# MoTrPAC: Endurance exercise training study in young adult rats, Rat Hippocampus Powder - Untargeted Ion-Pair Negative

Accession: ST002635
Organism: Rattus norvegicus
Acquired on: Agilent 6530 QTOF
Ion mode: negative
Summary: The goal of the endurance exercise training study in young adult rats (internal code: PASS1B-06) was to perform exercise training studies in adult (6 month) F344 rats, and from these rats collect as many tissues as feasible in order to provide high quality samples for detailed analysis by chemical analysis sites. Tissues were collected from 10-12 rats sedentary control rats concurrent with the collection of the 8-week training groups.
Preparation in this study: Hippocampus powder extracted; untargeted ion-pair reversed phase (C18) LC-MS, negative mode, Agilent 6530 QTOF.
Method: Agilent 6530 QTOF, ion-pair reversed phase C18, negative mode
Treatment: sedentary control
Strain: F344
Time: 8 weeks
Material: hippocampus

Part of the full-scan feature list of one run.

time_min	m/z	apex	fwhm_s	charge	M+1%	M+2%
15.22	571.335	1.4e3	9	-	-	-
15.22	301.218	1.4e3	5	-	-	-
15.23	527.336	5.0e3	6	-	-	-
15.23	924.372	4.8e3	6	1	45	-
15.23	716.257	4.4e3	5	1	32	-
15.23	563.271	4.3e3	5	1	31	-
15.23	801.234	3.3e3	6	-	-	-
15.23	458.350	3.2e3	6	1	30	-
15.23	886.214	2.8e3	6	1	31	-
15.23	631.338	2.6e3	7	-	-	-
15.23	543.327	2.6e3	6	-	-	-
15.23	648.249	2.6e3	6	-	-	-
15.23	673.369	2.5e3	6	1	46	-
15.23	607.336	2.4e3	6	-	-	-
15.23	549.320	2.0e3	6	-	-	-
15.23	670.393	1.8e3	5	-	-	-
15.23	1056.167	1.8e3	4	-	-	-
15.23	566.348	1.7e3	5	-	-	-
15.23	611.272	1.7e3	5	-	-	-
15.23	1141.142	1.7e3	4	-	-	-
15.23	491.323	1.5e3	9	-	-	-
15.23	589.389	1.4e3	17	1	46	-
15.25	665.341	6.3e3	5	1	37	-
15.25	923.248	5.9e3	5	1	28	-
15.25	1008.224	4.6e3	5	1	34	-
15.25	687.384	4.3e3	6	1	35	-
15.25	1104.684	4.2e3	4	1	51	-
15.25	389.309	3.9e3	29	-	-	-
15.25	481.329	3.6e3	6	1	48	-
15.25	1093.202	3.5e3	5	1	30	-
15.25	1178.179	3.0e3	5	1	34	-
15.25	469.284	2.7e3	5	-	-	-
15.25	1067.648	2.5e3	4	-	-	-
15.25	472.004	2.1e3	8	-	-	-
15.25	513.309	2.0e3	6	-	-	-
15.25	1189.661	2.0e3	4	-	-	-
15.25	461.320	2.0e3	6	-	-	-
15.25	628.360	1.8e3	6	-	-	-
15.25	750.318	1.8e3	6	-	-	-
15.25	506.322	1.6e3	5	-	-	-
15.25	818.205	1.5e3	4	-	-	-
15.25	760.428	1.4e3	5	-	-	-
15.25	132.924	1.4e3	11	-	-	-
15.25	652.383	1.3e3	4	-	-	-
15.25	460.284	1.2e3	7	-	-	-
15.27	1019.651	3.1e3	6	1	52	25
15.27	684.410	3.0e3	6	1	34	-
15.27	1041.634	1.7e3	6	-	-	-
15.27	1126.610	1.6e3	8	1	50	-
15.27	328.200	1.4e3	8	-	-	-
15.27	668.628	1.3e3	22	-	-	-
15.28	1163.647	5.8e3	4	-	-	-
15.28	534.282	3.7e3	5	-	-	-
15.28	1004.337	3.2e3	11	-	-	-
15.28	613.290	2.8e3	4	1	34	-
15.28	528.474	2.7e3	15	1	50	-
15.28	1076.696	2.3e3	13	1	42	-
15.28	1023.645	2.1e3	4	-	-	-
15.28	630.376	2.1e3	6	-	-	-
15.28	362.195	1.8e3	7	-	-	-
15.28	359.222	1.7e3	5	-	-	-
15.28	707.211	1.7e3	7	-	-	-
15.28	1117.565	1.6e3	6	-	-	-
15.28	494.332	1.4e3	13	-	-	-
15.28	720.401	1.3e3	9	-	-	-
15.28	792.189	1.2e3	8	-	-	-
15.28	1108.619	1.2e3	4	1	45	-
15.30	772.550	4.8e3	5	-	-	-
15.30	277.217	4.6e3	4	-	-	-
15.30	1032.589	3.6e3	6	1	53	-
15.30	803.329	2.7e3	7	1	35	-
15.30	950.385	2.6e3	6	1	68	-
15.30	970.135	2.5e3	5	-	-	-
15.30	1068.190	2.1e3	10	-	-	-
15.32	1134.656	5.9e3	6	1	67	31
15.32	1131.680	4.3e3	5	1	53	19
15.32	540.333	3.9e3	6	1	41	-
15.32	983.211	3.1e3	10	1	38	-
15.32	806.305	2.6e3	9	1	43	-
15.32	820.518	2.0e3	6	-	-	-
15.32	472.235	2.0e3	5	-	-	-
15.32	807.507	1.8e3	7	-	-	-
15.32	804.535	1.3e3	5	-	-	-
15.33	724.301	5.7e3	8	1	36	-
15.33	143.992	4.1e3	12	-	-	-
15.33	809.279	3.0e3	8	1	44	-
15.33	312.175	2.4e3	10	-	-	-
15.33	309.205	2.2e3	7	-	-	-
15.33	806.501	1.9e3	7	-	-	-
15.33	141.017	1.8e3	13	-	-	-
15.33	394.181	1.4e3	7	-	-	-
15.33	800.356	1.4e3	9	-	-	-
15.35	570.340	2.1e3	11	-	-	-
15.35	351.220	2.0e3	6	-	-	-
15.35	982.669	1.7e3	5	1	60	-
15.35	1005.339	1.5e3	11	1	40	-
15.35	894.255	1.4e3	8	1	38	-
15.35	891.281	1.4e3	11	-	-	-
15.37	572.317	5.9e3	6	1	34	-
15.37	1045.666	4.9e3	6	1	68	21
